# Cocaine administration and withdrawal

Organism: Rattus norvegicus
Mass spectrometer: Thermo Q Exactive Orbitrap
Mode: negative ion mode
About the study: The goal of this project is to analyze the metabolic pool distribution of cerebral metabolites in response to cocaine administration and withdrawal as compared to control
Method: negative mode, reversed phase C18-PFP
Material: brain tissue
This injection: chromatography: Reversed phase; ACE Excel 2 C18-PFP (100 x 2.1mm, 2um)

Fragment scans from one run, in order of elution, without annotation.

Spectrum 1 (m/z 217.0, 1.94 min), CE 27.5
'79.9','70'; '80.9','150'; '137.0','1000'; '138.0','74'; '217.0','73'

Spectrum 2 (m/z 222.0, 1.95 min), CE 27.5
'178.1','1000'

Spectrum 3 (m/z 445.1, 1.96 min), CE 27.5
'178.2','409'; '222.1','1000'

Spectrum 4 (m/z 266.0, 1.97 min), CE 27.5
'134.0','1000'; '222.1','59'

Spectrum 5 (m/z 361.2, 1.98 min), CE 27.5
'167.0','111'; '195.1','112'; '221.1','195'; '235.1','169'; '237.0','1000'; '238.0','143'; '241.2','69'; '241.9','123'; '273.0','216'; '274.2','258'; '275.0','118'; '281.2','232'; '301.0','138'; '316.0','126'; '317.1','692'; '318.1','177'; '342.1','194'; '343.2','93'

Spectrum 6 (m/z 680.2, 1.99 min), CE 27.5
'194.1','106'; '221.0','192'; '341.0','71'; '383.1','267'; '407.2','197'; '425.2','41'; '485.1','1000'; '486.2','205'; '671.9','50'

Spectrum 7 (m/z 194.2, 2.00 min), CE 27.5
'121.0','113'; '149.0','1000'; '150.1','80'; '165.9','76'; '179.0','323'; '194.0','524'

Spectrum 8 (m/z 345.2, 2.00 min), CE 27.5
'263.1','185'; '265.0','1000'; '266.1','121'

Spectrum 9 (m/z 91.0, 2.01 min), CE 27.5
'59.0','49'; '71.0','63'; '89.0','41'; '90.9','1000'

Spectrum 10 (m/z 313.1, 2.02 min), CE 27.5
'233.1','1000'; '234.1','121'

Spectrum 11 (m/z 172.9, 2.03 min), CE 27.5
'79.8','41'; '93.0','168'; '109.0','20'; '131.1','16'; '146.0','323'; '147.0','19'; '154.0','43'; '155.0','19'; '173.0','1000'

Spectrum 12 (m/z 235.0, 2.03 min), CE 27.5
'74.0','77'; '160.0','1000'; '161.0','65'; '191.1','547'

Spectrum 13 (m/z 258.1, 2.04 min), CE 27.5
'81.0','70'; '178.0','1000'; '179.2','104'

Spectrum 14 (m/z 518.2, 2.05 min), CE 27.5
'194.0','1000'

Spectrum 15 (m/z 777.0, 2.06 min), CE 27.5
'258.0','1000'

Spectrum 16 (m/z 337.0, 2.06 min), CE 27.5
'247.1','43'; '249.0','781'; '250.1','85'; '291.1','753'; '292.0','65'; '293.1','1000'; '294.1','73'; '319.0','417'; '320.0','43'

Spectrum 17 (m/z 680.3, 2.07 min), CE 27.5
'194.0','150'; '221.1','151'; '323.0','42'; '338.1','100'; '341.1','48'; '383.1','190'; '407.1','429'; '408.1','65'; '409.2','48'; '485.1','1000'; '486.3','113'

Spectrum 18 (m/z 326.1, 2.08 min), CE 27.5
'164.1','181'; '236.1','1000'; '266.1','58'; '278.1','531'; '307.9','62'

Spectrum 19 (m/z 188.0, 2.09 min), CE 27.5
'144.1','1000'

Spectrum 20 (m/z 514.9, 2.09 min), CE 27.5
'164.1','46'; '188.0','1000'; '236.0','115'; '278.1','40'; '326.0','691'

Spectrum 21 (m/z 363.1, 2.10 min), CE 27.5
'222.1','99'; '237.1','1000'; '238.1','132'; '268.1','44'; '280.9','50'; '283.1','136'

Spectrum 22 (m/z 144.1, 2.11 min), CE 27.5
'101.0','5'; '143.9','1000'

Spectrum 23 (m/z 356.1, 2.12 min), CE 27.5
'194.1','1000'

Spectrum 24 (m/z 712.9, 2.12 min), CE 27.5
'356.1','1000'

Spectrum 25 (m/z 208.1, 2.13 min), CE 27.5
'120.0','174'; '121.1','82'; '145.1','42'; '146.1','74'; '164.1','1000'; '190.0','72'

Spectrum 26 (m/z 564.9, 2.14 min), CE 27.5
'194.1','57'; '356.1','1000'

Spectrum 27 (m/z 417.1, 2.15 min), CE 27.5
'207.0','71'; '208.1','1000'

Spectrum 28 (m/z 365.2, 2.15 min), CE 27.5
'203.1','198'; '275.0','1000'; '305.0','88'; '317.1','308'; '347.1','47'

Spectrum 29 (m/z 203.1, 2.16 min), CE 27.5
'116.0','289'; '142.0','100'; '159.0','1000'; '186.0','99'

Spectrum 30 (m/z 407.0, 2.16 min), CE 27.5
'203.2','1000'

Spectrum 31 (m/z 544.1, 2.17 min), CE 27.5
'203.0','1000'

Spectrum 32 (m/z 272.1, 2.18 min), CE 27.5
'153.2','66'; '190.0','83'; '192.0','1000'; '193.0','89'; '210.1','50'; '254.1','186'

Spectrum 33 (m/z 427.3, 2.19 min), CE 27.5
'265.1','1000'; '266.1','77'

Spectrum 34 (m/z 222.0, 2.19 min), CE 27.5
'178.0','1000'

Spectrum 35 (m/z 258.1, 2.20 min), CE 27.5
'178.1','1000'; '179.1','118'; '194.1','53'

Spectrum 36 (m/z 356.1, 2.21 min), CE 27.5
'194.1','1000'

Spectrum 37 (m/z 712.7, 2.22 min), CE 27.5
'224.9','81'; '241.3','60'; '297.1','103'; '353.1','53'; '354.0','211'; '355.1','302'; '356.2','1000'; '462.8','42'; '549.3','48'; '551.2','57'; '593.0','63'; '609.5','44'; '639.8','67'; '689.7','97'; '693.3','57'; '694.1','96'; '695.1','202'; '704.1','185'

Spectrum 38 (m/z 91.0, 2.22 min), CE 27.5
'59.0','51'; '71.0','75'; '88.9','48'; '90.9','1000'

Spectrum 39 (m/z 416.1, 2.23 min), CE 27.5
'224.1','45'; '372.1','50'; '373.4','154'; '397.3','43'; '398.3','288'; '399.1','1000'

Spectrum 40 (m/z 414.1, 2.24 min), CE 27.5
'190.0','71'; '396.2','249'; '397.0','1000'; '398.2','50'

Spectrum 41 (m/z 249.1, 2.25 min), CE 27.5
'131.1','1000'

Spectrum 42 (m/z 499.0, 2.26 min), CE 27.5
'249.1','1000'

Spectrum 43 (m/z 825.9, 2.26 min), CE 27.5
'408.8','376'; '457.1','223'; '503.5','250'; '574.1','345'; '575.1','486'; '576.3','1000'; '622.2','180'; '705.3','309'; '727.0','247'; '750.1','376'; '765.7','443'; '771.3','194'; '775.8','415'; '781.2','188'; '789.5','252'; '791.4','300'; '794.0','360'; '809.4','253'

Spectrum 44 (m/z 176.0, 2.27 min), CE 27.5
'148.1','71'; '149.1','7'; '175.9','1000'

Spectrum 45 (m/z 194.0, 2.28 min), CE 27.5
'122.9','1000'; '135.0','204'; '194.0','977'

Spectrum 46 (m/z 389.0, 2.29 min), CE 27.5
'194.1','1000'

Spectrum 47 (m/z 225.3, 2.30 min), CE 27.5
'81.0','164'; '82.9','1000'; '125.0','87'; '143.1','243'; '180.1','44'; '181.1','94'; '207.1','499'; '208.1','48'; '209.1','62'

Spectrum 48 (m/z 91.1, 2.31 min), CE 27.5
'59.0','81'; '70.9','60'; '89.0','36'; '90.9','1000'

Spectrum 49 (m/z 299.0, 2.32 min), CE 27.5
'161.9','1000'; '280.1','48'; '281.1','40'

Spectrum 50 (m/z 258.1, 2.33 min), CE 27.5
'74.0','59'; '126.0','53'; '145.1','44'; '170.0','76'; '178.1','119'; '199.0','1000'; '212.1','42'; '240.2','217'

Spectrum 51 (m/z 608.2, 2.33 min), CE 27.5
'241.0','1000'; '242.0','50'; '510.5','53'; '563.2','124'; '564.1','51'; '577.3','43'; '589.1','81'; '590.1','91'; '591.1','84'

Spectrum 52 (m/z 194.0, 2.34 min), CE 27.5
'122.0','61'; '123.0','1000'; '124.0','53'; '134.9','232'; '194.0','586'

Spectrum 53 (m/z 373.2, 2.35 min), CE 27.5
'148.9','1000'; '206.0','43'; '223.0','574'; '355.2','142'; '356.1','260'

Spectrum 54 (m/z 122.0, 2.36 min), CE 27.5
'77.9','120'; '121.9','1000'

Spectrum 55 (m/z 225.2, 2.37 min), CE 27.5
'81.0','116'; '83.0','1000'; '125.0','89'; '143.1','179'; '181.0','46'; '207.1','474'; '208.1','94'; '209.2','69'

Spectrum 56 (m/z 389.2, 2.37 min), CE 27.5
'233.0','281'; '234.0','40'; '245.2','42'; '263.1','234'; '265.1','108'; '277.1','154'; '289.1','131'; '307.2','886'; '308.2','182'; '309.1','1000'; '310.1','183'; '374.0','55'

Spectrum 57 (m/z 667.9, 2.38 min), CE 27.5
'313.1','63'; '623.2','107'; '637.8','349'; '638.6','206'; '644.0','266'; '645.0','49'; '650.0','59'; '653.0','1000'; '653.9','63'

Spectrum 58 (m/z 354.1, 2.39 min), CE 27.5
'192.0','1000'

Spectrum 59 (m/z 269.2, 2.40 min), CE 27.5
'113.0','45'; '131.1','419'; '181.0','47'; '194.1','102'; '207.0','57'; '225.0','409'; '251.1','1000'; '252.1','64'; '255.2','67'

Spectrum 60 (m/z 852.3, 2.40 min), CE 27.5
'254.0','43'; '272.0','259'; '499.2','1000'; '500.2','136'; '579.1','226'; '580.1','59'; '834.4','121'; '835.3','62'
